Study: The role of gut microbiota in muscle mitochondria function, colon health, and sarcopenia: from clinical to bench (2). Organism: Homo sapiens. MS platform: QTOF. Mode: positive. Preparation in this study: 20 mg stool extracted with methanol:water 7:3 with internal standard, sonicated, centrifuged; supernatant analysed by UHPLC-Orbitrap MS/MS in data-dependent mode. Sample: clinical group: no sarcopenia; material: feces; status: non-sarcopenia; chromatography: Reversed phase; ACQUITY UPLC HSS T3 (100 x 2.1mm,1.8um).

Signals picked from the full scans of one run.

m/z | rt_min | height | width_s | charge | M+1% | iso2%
210.112 | 4.94 | 9.2e2 | 3 | - | - | -
240.123 | 4.94 | 7.4e2 | 3 | - | - | -
301.154 | 4.94 | 6.8e2 | 2 | - | - | -
141.091 | 4.95 | 2.8e2 | 6 | - | - | -
351.191 | 4.96 | 6.3e2 | 4 | - | - | -
241.143 | 4.97 | 4.0e2 | 17 | - | - | -
337.162 | 4.97 | 3.6e2 | 26 | - | - | -
363.177 | 4.97 | 3.5e2 | 12 | - | - | -
297.168 | 4.98 | 3.5e2 | 24 | - | - | -
283.190 | 4.98 | 2.3e2 | 2 | - | - | -
336.216 | 4.99 | 6.1e2 | 6 | - | - | -
277.141 | 4.99 | 3.9e2 | 27 | - | - | -
309.206 | 5.00 | 8.8e2 | 71 | - | - | -
293.136 | 5.00 | 3.5e2 | 16 | - | - | -
332.207 | 5.00 | 3.3e2 | 7 | - | - | -
100.076 | 5.00 | 3.1e2 | 10 | - | - | -
102.969 | 5.01 | 3.0e2 | 25 | - | - | -
235.131 | 5.02 | 8.6e2 | 40 | - | - | -
225.148 | 5.02 | 8.1e2 | 18 | - | - | -
473.250 | 5.02 | 6.3e2 | 2 | - | - | -
130.159 | 5.02 | 3.8e2 | 19 | - | - | -
344.242 | 5.02 | 2.9e2 | 3 | - | - | -
400.269 | 5.03 | 4.1e2 | 3 | - | - | -
291.195 | 5.03 | 4.0e2 | 9 | - | - | -
396.271 | 5.04 | 7.8e2 | 4 | - | - | -
269.136 | 5.05 | 2.6e2 | 5 | - | - | -
267.120 | 5.07 | 3.3e2 | 10 | - | - | -
269.173 | 5.07 | 3.0e2 | 6 | - | - | -
332.207 | 5.07 | 2.6e2 | 4 | - | - | -
265.141 | 5.08 | 7.9e2 | 32 | - | - | -
347.183 | 5.09 | 5.1e2 | 88 | - | - | -
342.227 | 5.09 | 4.7e2 | 75 | - | - | -
248.168 | 5.09 | 4.5e2 | 3 | - | - | -
283.190 | 5.09 | 3.1e2 | 9 | - | - | -
157.974 | 5.10 | 4.0e2 | 62 | - | - | -
381.310 | 5.10 | 7.5e2 | 3 | - | - | -
94.041 | 5.10 | 4.2e2 | 77 | - | - | -
95.049 | 5.10 | 3.5e2 | 15 | - | - | -
93.070 | 5.10 | 3.2e2 | 4 | - | - | -
146.071 | 5.14 | 5.2e2 | 3 | - | - | -
314.232 | 5.14 | 4.4e2 | 5 | - | - | -
259.097 | 5.15 | 5.3e2 | 3 | - | - | -
242.129 | 5.15 | 4.4e2 | 3 | - | - | -
349.176 | 5.16 | 4.1e2 | 3 | - | - | -
163.042 | 5.16 | 4.1e2 | 2 | - | - | -
339.177 | 5.16 | 3.8e2 | 19 | - | - | -
400.268 | 5.17 | 3.1e2 | 2 | - | - | -
351.214 | 5.17 | 2.7e2 | 17 | - | - | -
336.217 | 5.19 | 5.3e2 | 4 | - | - | -
242.176 | 5.20 | 3.3e2 | 2 | - | - | -
173.960 | 5.20 | 2.8e2 | 4 | - | - | -
333.181 | 5.20 | 3.6e2 | 2 | - | - | -
728.395 | 5.21 | 4.3e2 | 2 | - | - | -
750.377 | 5.22 | 9.5e2 | 3 | 1 | 30 | -
199.133 | 5.22 | 2.5e2 | 3 | - | - | -
223.133 | 5.23 | 3.2e2 | 5 | - | - | -
107.967 | 5.25 | 4.7e2 | 121 | - | - | -
127.075 | 5.25 | 3.8e2 | 34 | - | - | -
261.102 | 5.25 | 3.2e2 | 12 | - | - | -
297.168 | 5.25 | 3.0e2 | 7 | - | - | -
293.137 | 5.26 | 2.3e2 | 3 | - | - | -
267.195 | 5.27 | 9.4e2 | 51 | - | - | -
325.199 | 5.27 | 7.0e2 | 9 | - | - | -
211.169 | 5.27 | 6.2e2 | 16 | - | - | -
212.166 | 5.27 | 4.8e2 | 2 | - | - | -
193.122 | 5.27 | 3.3e2 | 8 | - | - | -
241.178 | 5.27 | 2.3e2 | 2 | - | - | -
267.158 | 5.28 | 7.3e2 | 17 | - | - | -
230.176 | 5.28 | 3.2e2 | 2 | - | - | -
381.187 | 5.28 | 3.2e2 | 4 | - | - | -
211.133 | 5.29 | 4.3e2 | 29 | - | - | -
438.283 | 5.29 | 3.3e2 | 2 | - | - | -
529.888 | 5.29 | 2.4e2 | 9 | - | - | -
321.167 | 5.30 | 4.5e2 | 79 | - | - | -
189.078 | 5.30 | 4.2e2 | 2 | - | - | -
281.135 | 5.30 | 3.5e2 | 11 | - | - | -
95.086 | 5.30 | 4.5e2 | 88 | - | - | -
397.183 | 5.30 | 2.9e2 | 2 | - | - | -
377.280 | 5.30 | 2.6e2 | 3 | - | - | -
249.041 | 5.31 | 4.2e2 | 2 | - | - | -
99.980 | 5.33 | 3.9e2 | 25 | - | - | -
85.065 | 5.34 | 4.1e2 | 21 | - | - | -
222.147 | 5.35 | 6.9e2 | 11 | - | - | -
351.214 | 5.35 | 4.0e2 | 3 | - | - | -
80.948 | 5.36 | 2.8e2 | 10 | - | - | -
291.156 | 5.36 | 2.5e2 | 4 | - | - | -
159.992 | 5.36 | 2.3e2 | 3 | - | - | -
202.216 | 5.37 | 4.2e2 | 3 | - | - | -
309.167 | 5.37 | 3.9e2 | 68 | - | - | -
157.974 | 5.37 | 3.7e2 | 13 | - | - | -
209.118 | 5.38 | 2.8e2 | 2 | - | - | -
193.121 | 5.39 | 4.3e2 | 5 | - | - | -
240.987 | 5.40 | 2.9e2 | 11 | - | - | -
297.055 | 5.40 | 5.6e2 | 2 | - | - | -
216.196 | 5.41 | 9.8e2 | 3 | - | - | -
365.193 | 5.41 | 5.8e2 | 93 | - | - | -
238.178 | 5.41 | 3.8e2 | 2 | - | - | -
291.157 | 5.43 | 3.0e2 | 3 | - | - | -
288.014 | 5.43 | 2.8e2 | 2 | - | - | -
99.044 | 5.44 | 3.2e2 | 7 | - | - | -
312.217 | 5.45 | 8.9e2 | 4 | - | - | -
379.149 | 5.45 | 4.6e2 | 2 | - | - | -
130.159 | 5.47 | 4.6e2 | 34 | - | - | -
255.159 | 5.47 | 4.2e2 | 33 | - | - | -
293.173 | 5.47 | 4.2e2 | 5 | - | - | -
187.064 | 5.47 | 3.5e2 | 5 | - | - | -
82.999 | 5.47 | 3.3e2 | 6 | - | - | -
337.161 | 5.47 | 3.3e2 | 2 | - | - | -
80.948 | 5.47 | 3.0e2 | 3 | - | - | -
307.189 | 5.48 | 8.1e2 | 35 | - | - | -
347.159 | 5.48 | 4.5e2 | 4 | - | - | -
334.294 | 5.49 | 5.9e2 | 4 | - | - | -
259.122 | 5.49 | 3.8e2 | 2 | - | - | -
279.122 | 5.49 | 2.5e2 | 4 | - | - | -
247.168 | 5.51 | 3.1e2 | 3 | - | - | -
272.128 | 5.53 | 4.9e2 | 5 | - | - | -
418.212 | 5.53 | 3.6e2 | 3 | - | - | -
395.289 | 5.54 | 4.3e2 | 2 | - | - | -
262.982 | 5.55 | 7.2e2 | 53 | - | - | -
305.173 | 5.58 | 9.1e2 | 51 | - | - | -
379.295 | 5.58 | 3.2e2 | 2 | - | - | -
95.049 | 5.58 | 2.9e2 | 3 | - | - | -
241.104 | 5.59 | 7.0e2 | 4 | - | - | -
475.262 | 5.59 | 4.5e2 | 2 | - | - | -
497.214 | 5.59 | 4.3e2 | 2 | - | - | -
99.044 | 5.59 | 2.6e2 | 7 | - | - | -
279.157 | 5.62 | 6.7e2 | 35 | - | - | -
82.998 | 5.63 | 3.4e2 | 7 | - | - | -
249.146 | 5.64 | 7.8e2 | 49 | - | - | -
111.000 | 5.64 | 7.6e2 | 3 | - | - | -
495.198 | 5.64 | 6.7e2 | 3 | - | - | -
93.057 | 5.64 | 4.6e2 | 2 | - | - | -
363.155 | 5.64 | 4.5e2 | 2 | - | - | -
240.987 | 5.64 | 3.5e2 | 30 | - | - | -
281.135 | 5.64 | 3.1e2 | 5 | - | - | -
139.005 | 5.64 | 3.1e2 | 2 | - | - | -
427.266 | 5.65 | 4.7e2 | 7 | - | - | -
251.014 | 5.65 | 4.3e2 | 3 | - | - | -
239.164 | 5.67 | 6.3e2 | 45 | - | - | -
338.967 | 5.68 | 6.6e2 | 53 | - | - | -
348.036 | 5.69 | 6.4e2 | 3 | - | - | -
529.888 | 5.70 | 3.2e2 | 19 | - | - | -
293.172 | 5.71 | 2.9e2 | 3 | - | - | -
205.106 | 5.73 | 9.0e2 | 3 | - | - | -
130.065 | 5.73 | 5.8e2 | 4 | - | - | -
187.064 | 5.73 | 3.3e2 | 13 | - | - | -
277.142 | 5.73 | 2.7e2 | 2 | - | - | -
360.238 | 5.74 | 5.6e2 | 70 | - | - | -
383.327 | 5.74 | 7.1e2 | 3 | - | - | -
591.316 | 5.74 | 6.8e2 | 4 | - | - | -
220.093 | 5.74 | 5.8e2 | 3 | - | - | -
501.223 | 5.74 | 2.9e2 | 2 | - | - | -
257.175 | 5.74 | 2.6e2 | 3 | - | - | -
373.274 | 5.75 | 7.1e2 | 2 | - | - | -
225.185 | 5.75 | 5.1e2 | 48 | - | - | -
347.160 | 5.75 | 4.9e2 | 2 | - | - | -
99.044 | 5.75 | 3.5e2 | 6 | - | - | -
285.205 | 5.75 | 2.9e2 | 4 | - | - | -
355.262 | 5.76 | 7.0e2 | 2 | - | - | -
318.227 | 5.76 | 6.4e2 | 45 | - | - | -
272.128 | 5.76 | 3.8e2 | 3 | - | - | -
311.221 | 5.76 | 3.4e2 | 11 | - | - | -
365.171 | 5.77 | 7.1e2 | 3 | - | - | -
378.248 | 5.77 | 4.3e2 | 26 | - | - | -
336.236 | 5.77 | 3.2e2 | 9 | - | - | -
95.049 | 5.77 | 2.9e2 | 5 | - | - | -
361.281 | 5.78 | 5.6e2 | 9 | - | - | -
144.081 | 5.78 | 3.9e2 | 2 | - | - | -
227.164 | 5.79 | 9.3e2 | 27 | - | - | -
231.149 | 5.79 | 6.0e2 | 3 | - | - | -
253.180 | 5.79 | 3.0e2 | 4 | - | - | -
337.236 | 5.79 | 2.4e2 | 2 | - | - | -
283.190 | 5.79 | 5.9e2 | 47 | - | - | -
282.145 | 5.79 | 3.4e2 | 2 | - | - | -
198.185 | 5.80 | 4.9e2 | 3 | - | - | -
261.101 | 5.80 | 2.6e2 | 5 | - | - | -
209.154 | 5.82 | 8.8e2 | 50 | - | - | -
94.041 | 5.83 | 3.4e2 | 12 | - | - | -
269.174 | 5.83 | 2.9e2 | 8 | - | - | -
157.974 | 5.84 | 3.2e2 | 8 | - | - | -
363.154 | 5.84 | 4.1e2 | 2 | - | - | -
428.301 | 5.84 | 3.7e2 | 3 | - | - | -
383.204 | 5.85 | 4.1e2 | 59 | - | - | -
382.154 | 5.85 | 3.4e2 | 2 | - | - | -
303.086 | 5.86 | 4.6e2 | 2 | - | - | -
337.235 | 5.86 | 2.9e2 | 5 | - | - | -
207.138 | 5.86 | 2.7e2 | 2 | - | - | -
930.460 | 5.89 | 7.2e2 | 2 | - | - | -
913.433 | 5.89 | 7.6e2 | 2 | - | - | -
349.198 | 5.90 | 5.8e2 | 116 | - | - | -
427.186 | 5.90 | 4.0e2 | 4 | - | - | -
331.164 | 5.92 | 8.0e2 | 2 | - | - | -
265.141 | 5.92 | 3.9e2 | 16 | - | - | -
263.127 | 5.93 | 4.1e2 | 2 | - | - | -
264.136 | 5.93 | 3.7e2 | 2 | - | - | -
553.292 | 5.93 | 3.1e2 | 2 | - | - | -
281.173 | 5.94 | 7.6e2 | 7 | - | - | -
230.212 | 5.97 | 8.8e2 | 3 | - | - | -
466.315 | 5.99 | 3.8e2 | 3 | - | - | -
249.185 | 5.99 | 2.9e2 | 3 | - | - | -
309.167 | 5.99 | 2.4e2 | 5 | - | - | -
311.221 | 6.00 | 2.5e2 | 4 | - | - | -
214.180 | 6.01 | 4.1e2 | 8 | - | - | -
361.174 | 6.02 | 5.8e2 | 2 | - | - | -
207.159 | 6.03 | 3.1e2 | 5 | - | - | -
99.980 | 6.04 | 3.1e2 | 9 | - | - | -
293.172 | 6.05 | 3.8e2 | 23 | - | - | -
363.190 | 6.06 | 6.8e2 | 3 | - | - | -
381.310 | 6.07 | 4.6e2 | 7 | - | - | -
461.252 | 6.08 | 4.9e2 | 2 | - | - | -
459.237 | 6.08 | 4.1e2 | 2 | - | - | -
336.233 | 6.08 | 3.0e2 | 4 | - | - | -
333.203 | 6.09 | 3.9e2 | 9 | - | - | -
253.179 | 6.09 | 3.7e2 | 20 | - | - | -
223.170 | 6.11 | 5.6e2 | 41 | - | - | -
342.227 | 6.11 | 3.7e2 | 9 | - | - | -
384.274 | 6.11 | 3.6e2 | 4 | - | - | -
261.102 | 6.11 | 2.8e2 | 6 | - | - | -
263.162 | 6.13 | 5.2e2 | 39 | - | - | -
311.220 | 6.14 | 6.4e2 | 5 | - | - | -
271.226 | 6.14 | 3.5e2 | 2 | - | - | -
363.190 | 6.15 | 6.4e2 | 3 | - | - | -
367.209 | 6.15 | 4.8e2 | 90 | - | - | -
341.193 | 6.15 | 4.7e2 | 37 | - | - | -
253.216 | 6.15 | 4.0e2 | 3 | - | - | -
82.998 | 6.15 | 3.5e2 | 3 | - | - | -
228.196 | 6.16 | 4.1e2 | 8 | - | - | -
378.248 | 6.16 | 3.3e2 | 5 | - | - | -
591.316 | 6.18 | 5.4e2 | 10 | - | - | -
430.315 | 6.18 | 4.5e2 | 2 | - | - | -
346.259 | 6.18 | 3.2e2 | 12 | - | - | -
373.273 | 6.18 | 5.3e2 | 2 | - | - | -
225.148 | 6.18 | 2.7e2 | 4 | - | - | -
301.155 | 6.20 | 5.6e2 | 4 | - | - | -
353.230 | 6.20 | 4.0e2 | 8 | - | - | -
555.197 | 6.22 | 4.1e2 | 2 | - | - | -
385.114 | 6.22 | 3.2e2 | 4 | - | - | -
493.161 | 6.24 | 7.6e2 | 2 | - | - | -
145.123 | 6.24 | 6.5e2 | 6 | - | - | -
361.175 | 6.25 | 6.1e2 | 2 | - | - | -
386.289 | 6.25 | 3.8e2 | 2 | - | - | -
250.112 | 6.26 | 4.5e2 | 3 | - | - | -
331.115 | 6.27 | 6.7e2 | 2 | - | - | -
309.133 | 6.27 | 4.7e2 | 2 | - | - | -
285.289 | 6.30 | 3.4e2 | 3 | - | - | -
424.306 | 6.33 | 4.1e2 | 3 | - | - | -
360.238 | 6.33 | 2.8e2 | 5 | - | - | -
256.264 | 6.34 | 4.2e2 | 7 | - | - | -
555.308 | 6.34 | 3.6e2 | 3 | - | - | -
813.548 | 6.35 | 7.3e2 | 3 | - | - | -
445.233 | 6.35 | 4.7e2 | 3 | - | - | -
227.164 | 6.35 | 3.2e2 | 17 | - | - | -
353.245 | 6.36 | 9.8e2 | 4 | - | - | -
920.509 | 6.36 | 7.0e2 | 2 | - | - | -
371.257 | 6.36 | 5.5e2 | 3 | - | - | -
393.181 | 6.36 | 4.6e2 | 3 | - | - | -
589.300 | 6.37 | 4.5e2 | 3 | - | - | -
591.316 | 6.38 | 3.7e2 | 14 | - | - | -
425.206 | 6.39 | 3.8e2 | 2 | - | - | -
94.041 | 6.40 | 4.3e2 | 37 | - | - | -
251.201 | 6.40 | 3.3e2 | 2 | - | - | -
249.146 | 6.40 | 3.1e2 | 12 | - | - | -
287.222 | 6.41 | 8.8e2 | 3 | - | - | -
269.211 | 6.41 | 7.9e2 | 3 | - | - | -
387.293 | 6.41 | 3.2e2 | 2 | - | - | -
186.119 | 6.43 | 2.7e2 | 4 | - | - | -
347.183 | 6.44 | 3.9e2 | 11 | - | - | -
360.238 | 6.44 | 3.2e2 | 3 | - | - | -
290.269 | 6.45 | 7.6e2 | 4 | - | - | -
181.123 | 6.45 | 3.7e2 | 2 | - | - | -
267.195 | 6.45 | 3.6e2 | 15 | - | - | -
367.209 | 6.45 | 2.8e2 | 9 | - | - | -
187.065 | 6.46 | 2.7e2 | 3 | - | - | -
335.219 | 6.47 | 9.5e2 | 33 | - | - | -
293.172 | 6.47 | 2.9e2 | 4 | - | - | -
281.172 | 6.48 | 3.8e2 | 25 | - | - | -
263.162 | 6.51 | 5.8e2 | 32 | - | - | -
209.154 | 6.51 | 3.5e2 | 10 | - | - | -
130.159 | 6.53 | 3.6e2 | 38 | - | - | -
272.258 | 6.53 | 5.1e2 | 2 | - | - | -
319.190 | 6.55 | 3.7e2 | 12 | - | - | -
456.332 | 6.57 | 6.5e2 | 4 | - | - | -
373.128 | 6.57 | 4.0e2 | 2 | - | - | -
342.264 | 6.57 | 3.5e2 | 5 | - | - | -
293.172 | 6.57 | 2.4e2 | 3 | - | - | -
95.086 | 6.58 | 6.7e2 | 14 | - | - | -
241.179 | 6.59 | 6.0e2 | 35 | - | - | -
343.295 | 6.59 | 5.5e2 | 3 | - | - | -
107.967 | 6.62 | 4.3e2 | 36 | - | - | -
175.148 | 6.62 | 5.5e2 | 6 | - | - | -
347.183 | 6.62 | 3.2e2 | 6 | - | - | -
193.159 | 6.63 | 6.8e2 | 10 | - | - | -
211.170 | 6.63 | 5.9e2 | 12 | - | - | -
109.101 | 6.63 | 3.9e2 | 13 | - | - | -
360.237 | 6.63 | 3.0e2 | 5 | - | - | -
81.070 | 6.64 | 5.6e2 | 17 | - | - | -
266.152 | 6.64 | 4.8e2 | 11 | - | - | -
229.140 | 6.64 | 3.5e2 | 21 | - | - | -
80.948 | 6.65 | 2.8e2 | 6 | - | - | -
279.093 | 6.66 | 4.1e2 | 4 | - | - | -
243.099 | 6.67 | 2.9e2 | 7 | - | - | -
209.154 | 6.67 | 2.9e2 | 4 | - | - | -
158.154 | 6.69 | 9.1e2 | 4 | - | - | -
339.042 | 6.69 | 3.6e2 | 2 | - | - | -
291.194 | 6.69 | 3.4e2 | 5 | - | - | -
325.200 | 6.69 | 3.1e2 | 3 | - | - | -
328.248 | 6.70 | 8.4e2 | 60 | - | - | -
353.229 | 6.70 | 6.2e2 | 21 | - | - | -
313.237 | 6.71 | 2.5e2 | 2 | - | - | -
487.232 | 6.72 | 5.6e2 | 3 | - | - | -
256.263 | 6.73 | 5.4e2 | 4 | - | - | -
283.190 | 6.73 | 3.5e2 | 33 | - | - | -
316.285 | 6.77 | 3.3e2 | 3 | - | - | -
207.159 | 6.77 | 3.1e2 | 5 | - | - | -
411.293 | 6.78 | 4.1e2 | 5 | - | - | -
535.269 | 6.79 | 5.3e2 | 28 | - | - | -
107.070 | 6.79 | 3.6e2 | 23 | - | - | -
240.988 | 6.79 | 3.2e2 | 6 | - | - | -
369.225 | 6.82 | 3.8e2 | 19 | - | - | -
81.070 | 6.82 | 2.8e2 | 3 | - | - | -
277.177 | 6.82 | 3.1e2 | 8 | - | - | -
479.182 | 6.85 | 6.6e2 | 2 | - | - | -
291.194 | 6.85 | 4.1e2 | 7 | - | - | -
97.065 | 6.87 | 3.4e2 | 3 | - | - | -
291.229 | 6.87 | 8.9e2 | 3 | - | - | -
431.276 | 6.89 | 8.7e2 | 4 | - | - | -
897.519 | 6.89 | 6.9e2 | 2 | - | - | -
391.284 | 6.89 | 5.0e2 | 3 | - | - | -
392.280 | 6.89 | 2.7e2 | 6 | - | - | -
924.538 | 6.90 | 8.9e2 | 3 | 1 | 55 | -
447.248 | 6.90 | 5.1e2 | 3 | - | - | -
445.235 | 6.90 | 4.4e2 | 3 | - | - | -
439.210 | 6.92 | 4.4e2 | 3 | - | - | -
359.182 | 6.92 | 6.3e2 | 3 | - | - | -
364.269 | 6.93 | 4.3e2 | 20 | - | - | -
346.259 | 6.94 | 8.6e2 | 25 | - | - | -
210.186 | 6.94 | 3.4e2 | 2 | - | - | -
356.279 | 6.96 | 3.7e2 | 8 | - | - | -
255.195 | 6.97 | 5.0e2 | 43 | - | - | -
263.162 | 6.97 | 4.2e2 | 10 | - | - | -
353.229 | 6.97 | 3.6e2 | 19 | - | - | -
298.272 | 6.97 | 3.0e2 | 2 | - | - | -
323.183 | 6.97 | 4.6e2 | 20 | - | - | -
438.320 | 6.97 | 4.2e2 | 3 | - | - | -
535.269 | 6.98 | 8.3e2 | 37 | - | - | -
130.159 | 6.98 | 3.7e2 | 65 | - | - | -
432.359 | 6.98 | 2.8e2 | 5 | - | - | -
305.172 | 6.99 | 4.3e2 | 12 | - | - | -
240.987 | 6.99 | 2.9e2 | 11 | - | - | -
250.178 | 7.00 | 5.1e2 | 16 | - | - | -
207.159 | 7.00 | 2.6e2 | 5 | - | - | -
107.070 | 7.01 | 4.0e2 | 7 | - | - | -
229.140 | 7.01 | 3.3e2 | 6 | - | - | -
351.214 | 7.02 | 9.5e2 | 39 | - | - | -
369.224 | 7.02 | 4.9e2 | 37 | - | - | -
403.138 | 7.02 | 3.7e2 | 2 | - | - | -
80.948 | 7.02 | 3.2e2 | 5 | - | - | -
283.190 | 7.03 | 3.4e2 | 12 | - | - | -
277.178 | 7.03 | 3.4e2 | 14 | - | - | -
536.272 | 7.03 | 3.2e2 | 6 | - | - | -
365.192 | 7.03 | 3.2e2 | 6 | - | - | -
95.086 | 7.04 | 3.4e2 | 3 | - | - | -
237.185 | 7.04 | 3.1e2 | 11 | - | - | -
343.117 | 7.06 | 4.1e2 | 2 | - | - | -
223.170 | 7.07 | 3.9e2 | 14 | - | - | -
531.257 | 7.07 | 3.5e2 | 2 | - | - | -
186.118 | 7.07 | 2.9e2 | 13 | - | - | -
253.216 | 7.07 | 7.0e2 | 26 | - | - | -
311.221 | 7.07 | 5.8e2 | 38 | - | - | -
81.070 | 7.07 | 3.5e2 | 11 | - | - | -
298.274 | 7.08 | 9.7e2 | 3 | - | - | -
280.263 | 7.08 | 4.5e2 | 2 | - | - | -
384.219 | 7.08 | 3.0e2 | 2 | - | - | -
89.060 | 7.09 | 4.7e2 | 17 | - | - | -
229.140 | 7.10 | 3.0e2 | 8 | - | - | -
438.321 | 7.11 | 5.6e2 | 5 | - | - | -
360.302 | 7.12 | 3.9e2 | 4 | - | - | -
310.274 | 7.15 | 5.5e2 | 4 | - | - | -
349.198 | 7.15 | 4.4e2 | 37 | - | - | -
536.273 | 7.15 | 3.3e2 | 7 | - | - | -
412.305 | 7.16 | 9.0e2 | 4 | - | - | -
495.234 | 7.16 | 6.2e2 | 2 | - | - | -
263.162 | 7.17 | 2.6e2 | 5 | - | - | -
288.290 | 7.18 | 6.1e2 | 6 | - | - | -
318.300 | 7.21 | 3.6e2 | 3 | - | - | -
186.119 | 7.26 | 2.9e2 | 3 | - | - | -
237.184 | 7.27 | 2.6e2 | 5 | - | - | -
258.280 | 7.28 | 7.5e2 | 4 | - | - | -
369.347 | 7.30 | 4.4e2 | 4 | - | - | -
335.219 | 7.31 | 8.4e2 | 37 | - | - | -
89.060 | 7.31 | 4.2e2 | 19 | - | - | -
394.294 | 7.31 | 3.8e2 | 2 | - | - | -
240.987 | 7.31 | 3.3e2 | 10 | - | - | -
529.889 | 7.32 | 4.5e2 | 107 | - | - | -
305.173 | 7.32 | 4.2e2 | 5 | - | - | -
277.178 | 7.33 | 3.0e2 | 5 | - | - | -
99.980 | 7.34 | 2.5e2 | 5 | - | - | -
119.085 | 7.36 | 9.8e2 | 3 | - | - | -
460.269 | 7.36 | 4.1e2 | 2 | - | - | -
337.235 | 7.36 | 5.0e2 | 7 | - | - | -
